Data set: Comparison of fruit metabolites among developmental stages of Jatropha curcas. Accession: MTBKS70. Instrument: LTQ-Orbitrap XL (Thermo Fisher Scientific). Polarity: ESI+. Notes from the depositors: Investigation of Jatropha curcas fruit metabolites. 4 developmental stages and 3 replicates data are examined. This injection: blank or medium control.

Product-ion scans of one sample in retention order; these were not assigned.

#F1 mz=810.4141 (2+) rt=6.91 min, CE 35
m/z            Rel. Int. (%)
665.851        14
666.547        12
679.799        44
680.515        55
722.386        14
723.122        12
727.565        5
736.343        100
737.150        98
788.087        25
789.189        7
793.498        11
801.827        22
802.553        4
994.487        7
1065.429       14
1066.515       8
1164.475       34
1165.517       19
1166.474       8
1221.549       13
1222.502       9

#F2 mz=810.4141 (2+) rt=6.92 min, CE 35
m/z            Rel. Int. (%)
666.066        20
667.066        5
679.591        8
680.249        78
681.426        5
722.660        19
727.657        6
736.355        94
737.091        100
738.071        10
788.109        29
788.936        7
793.473        10
801.982        47
994.315        7
1065.461       14
1066.494       6
1164.471       32
1165.444       18
1166.544       7
1221.531       12
1222.574       8

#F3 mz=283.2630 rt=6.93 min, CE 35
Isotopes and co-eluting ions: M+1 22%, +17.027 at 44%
m/z            Rel. Int. (%)
85.081         2
93.090         5
95.044         24
97.098         7
99.138         3
107.125        6
109.066        18
111.055        4
113.071        2
123.156        11
149.126        19
151.111        7
155.122        3
163.189        10
165.117        8
169.188        6
205.203        3
225.123        3
241.235        3
247.213        53
265.254        100
266.996        8

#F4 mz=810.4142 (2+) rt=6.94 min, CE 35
m/z            Rel. Int. (%)
665.750        9
666.514        14
680.063        89
681.028        21
722.615        18
723.559        6
727.535        5
736.408        100
737.128        94
788.087        27
793.218        11
794.046        4
801.765        26
994.415        7
995.359        5
1065.432       16
1066.491       7
1164.501       34
1165.561       18
1166.551       5
1221.542       12
1222.508       9

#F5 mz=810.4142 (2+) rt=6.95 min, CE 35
m/z            Rel. Int. (%)
666.027        13
667.023        4
680.088        48
681.115        9
722.372        6
722.988        7
723.769        3
727.724        3
736.633        100
737.594        20
788.136        15
793.716        7
801.789        27
802.552        8
994.333        4
1065.448       8
1066.431       4
1164.470       18
1165.482       11
1166.493       3
1221.582       8
1222.555       4

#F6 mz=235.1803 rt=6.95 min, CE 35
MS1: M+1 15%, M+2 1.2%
m/z            Rel. Int. (%)
86.055         100
87.124         7
151.046        3
166.077        23
167.105        2
221.035        2

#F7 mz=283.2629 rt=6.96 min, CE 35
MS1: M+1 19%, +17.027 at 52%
m/z            Rel. Int. (%)
83.106         3
92.991         3
97.116         5
107.117        4
109.065        18
111.126        3
121.152        14
123.103        9
135.113        25
137.159        5
149.151        19
155.073        2
163.146        9
169.047        5
177.171        7
191.219        6
224.909        3
237.176        2
241.084        4
247.208        52
265.180        100
266.961        8

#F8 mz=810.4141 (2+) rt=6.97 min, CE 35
m/z            Rel. Int. (%)
665.831        7
666.527        6
679.788        25
680.584        32
722.630        10
723.528        4
736.580        100
737.584        16
788.072        15
788.963        5
793.373        8
794.159        3
801.372        4
801.980        10
994.445        4
1065.446       7
1066.451       4
1164.512       20
1165.563       11
1166.464       4
1221.542       8
1222.636       5

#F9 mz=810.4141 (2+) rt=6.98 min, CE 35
m/z            Rel. Int. (%)
665.866        6
666.655        8
679.801        25
680.544        30
681.483        5
722.707        13
728.131        3
736.637        100
737.624        22
788.077        15
788.983        4
793.581        5
801.389        4
802.051        26
994.356        3
1065.405       7
1066.469       4
1164.491       17
1165.443       10
1166.554       3
1221.497       8
1222.502       5

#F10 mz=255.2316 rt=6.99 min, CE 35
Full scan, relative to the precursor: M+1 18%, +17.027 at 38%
m/z            Rel. Int. (%)
81.033         17
83.102         5
85.117         3
93.039         4
97.018         9
98.970         5
109.142        15
111.116        6
113.056        5
121.081        18
123.156        22
125.109        3
127.087        4
135.180        25
137.154        10
141.149        8
153.080        3
163.080        12
177.165        5
212.912        3
219.177        53
237.149        100

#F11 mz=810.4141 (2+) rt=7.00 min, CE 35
m/z            Rel. Int. (%)
665.862        8
666.566        8
679.797        30
680.565        32
722.317        9
722.953        8
727.664        4
736.536        100
737.566        22
788.058        15
789.053        3
793.189        7
794.034        4
801.848        16
994.428        4
1065.392       8
1066.444       6
1164.474       19
1165.558       11
1221.494       8
1222.527       6
1223.518       3

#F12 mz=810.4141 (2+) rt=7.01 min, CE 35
m/z            Rel. Int. (%)
665.823        6
666.610        9
679.823        27
680.582        28
681.514        5
722.565        11
727.933        6
736.577        100
737.588        20
788.170        16
789.261        5
793.545        8
801.317        6
802.052        28
994.427        4
1065.447       6
1066.429       5
1164.490       19
1165.497       10
1166.385       4
1221.547       8
1222.516       4

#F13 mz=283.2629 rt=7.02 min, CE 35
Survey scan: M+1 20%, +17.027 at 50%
m/z            Rel. Int. (%)
93.013         4
95.058         24
97.123         7
109.122        17
111.042        4
121.082        13
123.046        8
135.169        24
137.125        4
149.069        19
151.191        7
155.130        4
163.170        10
165.202        6
169.066        5
177.228        8
191.182        7
225.084        3
241.070        4
247.283        51
265.186        100
267.093        7

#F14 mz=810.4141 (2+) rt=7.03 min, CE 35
m/z            Rel. Int. (%)
666.094        21
680.048        78
681.073        17
722.445        13
723.166        13
728.071        7
736.374        100
737.050        90
738.095        7
788.122        22
789.105        5
793.455        11
801.421        8
802.103        18
994.468        6
1065.400       16
1066.543       8
1164.470       29
1165.423       21
1166.438       6
1221.585       13
1222.538       9

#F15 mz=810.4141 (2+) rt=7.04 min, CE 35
m/z            Rel. Int. (%)
666.097        22
679.855        46
680.489        48
681.542        8
722.663        22
723.546        5
727.684        7
736.365        100
737.065        99
738.003        11
788.064        27
788.980        7
793.168        9
801.825        46
802.528        13
1065.509       14
1066.456       7
1164.464       32
1165.481       16
1166.482       8
1221.464       15
1222.501       9

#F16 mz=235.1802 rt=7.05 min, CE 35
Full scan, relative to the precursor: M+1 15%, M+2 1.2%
m/z            Rel. Int. (%)
86.075         100
87.111         6
151.061        4
166.128        25
221.181        3

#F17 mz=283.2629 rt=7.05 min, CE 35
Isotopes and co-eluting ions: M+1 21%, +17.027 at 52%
m/z            Rel. Int. (%)
93.064         4
95.117         23
97.089         8
107.102        6
109.093        20
111.050        5
121.127        13
125.078        3
135.056        30
149.157        20
151.137        8
155.089        3
163.179        11
165.191        8
169.108        5
177.216        7
205.096        3
224.868        4
241.080        4
247.227        54
265.166        100
267.119        4

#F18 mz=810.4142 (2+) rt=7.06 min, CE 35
m/z            Rel. Int. (%)
666.080        20
679.808        38
680.507        48
681.544        4
722.417        11
723.118        13
728.173        5
736.322        82
737.087        100
788.104        24
793.176        9
794.070        6
801.349        7
802.116        20
994.421        7
1065.470       11
1066.463       7
1164.408       30
1165.474       18
1166.502       7
1221.475       11
1222.539       7

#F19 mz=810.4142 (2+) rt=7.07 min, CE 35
m/z            Rel. Int. (%)
666.169        19
679.886        48
680.540        43
681.567        7
722.320        9
723.011        13
736.371        99
737.131        100
787.808        16
788.525        16
793.231        9
794.116        6
801.818        43
802.513        11
994.396        6
1065.433       11
1066.451       6
1164.401       28
1165.442       18
1166.483       6
1221.527       12
1222.587       8

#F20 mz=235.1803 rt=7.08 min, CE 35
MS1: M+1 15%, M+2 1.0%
m/z            Rel. Int. (%)
86.051         100
87.059         6
151.106        2
166.098        20
220.959        3

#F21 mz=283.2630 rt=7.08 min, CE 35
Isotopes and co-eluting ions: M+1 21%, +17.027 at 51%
m/z            Rel. Int. (%)
93.108         5
95.086         27
97.124         8
107.101        6
109.069        19
111.142        4
121.081        12
123.072        10
125.107        3
139.134        3
149.114        20
155.197        4
163.123        10
165.215        8
168.950        4
177.117        8
191.220        6
225.069        3
241.041        5
247.258        57
265.188        100
267.180        3

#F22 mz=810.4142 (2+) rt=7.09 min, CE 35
m/z            Rel. Int. (%)
665.804        7
666.580        5
679.791        25
680.542        29
681.543        4
722.521        11
723.619        4
727.637        4
736.580        100
737.519        19
788.059        16
789.134        3
793.237        7
801.731        14
994.414        4
1065.354       7
1066.448       4
1164.443       17
1165.531       13
1166.549       5
1221.432       7
1222.509       5

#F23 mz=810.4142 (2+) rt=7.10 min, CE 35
m/z            Rel. Int. (%)
665.930        10
666.584        7
679.817        29
680.589        27
722.540        11
723.541        4
736.597        100
737.446        17
738.066        6
788.040        15
789.049        5
793.171        4
801.392        5
802.074        28
994.415        3
1065.432       8
1066.500       4
1164.414       20
1165.509       12
1166.547       3
1221.562       7
1222.534       4

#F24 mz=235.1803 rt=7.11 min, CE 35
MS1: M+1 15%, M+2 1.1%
m/z            Rel. Int. (%)
86.053         100
87.076         6
151.071        5
166.080        27
167.135        2
219.218        2
221.015        3

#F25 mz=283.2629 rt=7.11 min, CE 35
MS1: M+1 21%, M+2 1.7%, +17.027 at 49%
m/z            Rel. Int. (%)
93.005         5
95.067         21
97.113         7
107.083        5
111.038        5
121.099        14
123.079        8
125.059        3
135.034        26
137.182        5
149.072        19
155.119        2
163.207        9
165.215        7
168.988        4
177.202        9
205.209        3
225.094        3
241.115        3
253.144        3
265.182        100
267.047        4

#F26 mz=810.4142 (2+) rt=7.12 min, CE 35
m/z            Rel. Int. (%)
308.273        3
666.096        13
679.833        28
680.528        30
681.571        3
722.629        14
727.830        3
736.584        100
737.579        20
788.106        17
789.065        4
793.240        7
794.056        3
801.773        14
994.428        3
1065.497       7
1066.422       5
1164.457       19
1165.552       10
1166.544       5
1221.585       8
1222.575       5

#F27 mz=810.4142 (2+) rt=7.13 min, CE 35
m/z            Rel. Int. (%)
665.787        11
666.578        12
680.050        78
680.931        14
722.627        18
736.400        100
737.052        89
738.060        9
787.893        15
788.636        14
793.155        6
794.035        6
801.796        38
802.653        10
994.350        7
1065.373       13
1066.499       6
1164.481       29
1165.536       17
1166.520       7
1221.490       10
1222.534       8

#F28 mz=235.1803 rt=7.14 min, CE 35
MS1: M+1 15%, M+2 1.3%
m/z            Rel. Int. (%)
86.067         100
87.035         5
151.112        4
166.168        25
167.111        3
221.062        2

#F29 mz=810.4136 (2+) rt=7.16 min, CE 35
m/z            Rel. Int. (%)
666.119        12
680.039        45
681.058        10
722.637        13
723.593        2
727.719        3
736.593        100
737.618        13
788.140        14
789.078        3
793.135        6
794.020        4
801.763        13
994.392        4
1065.418       7
1066.485       4
1164.486       18
1165.497       9
1166.521       3
1221.489       6
1222.475       4
1223.572       2

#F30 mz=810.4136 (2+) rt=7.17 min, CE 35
m/z            Rel. Int. (%)
666.083        14
680.076        53
680.929        10
681.535        3
722.651        10
723.536        3
727.734        3
736.599        100
737.509        22
788.175        17
789.132        4
793.278        5
801.769        30
802.577        7
994.446        5
1065.490       9
1066.405       5
1164.525       21
1165.536       11
1166.477       3
1221.537       10
1222.535       5
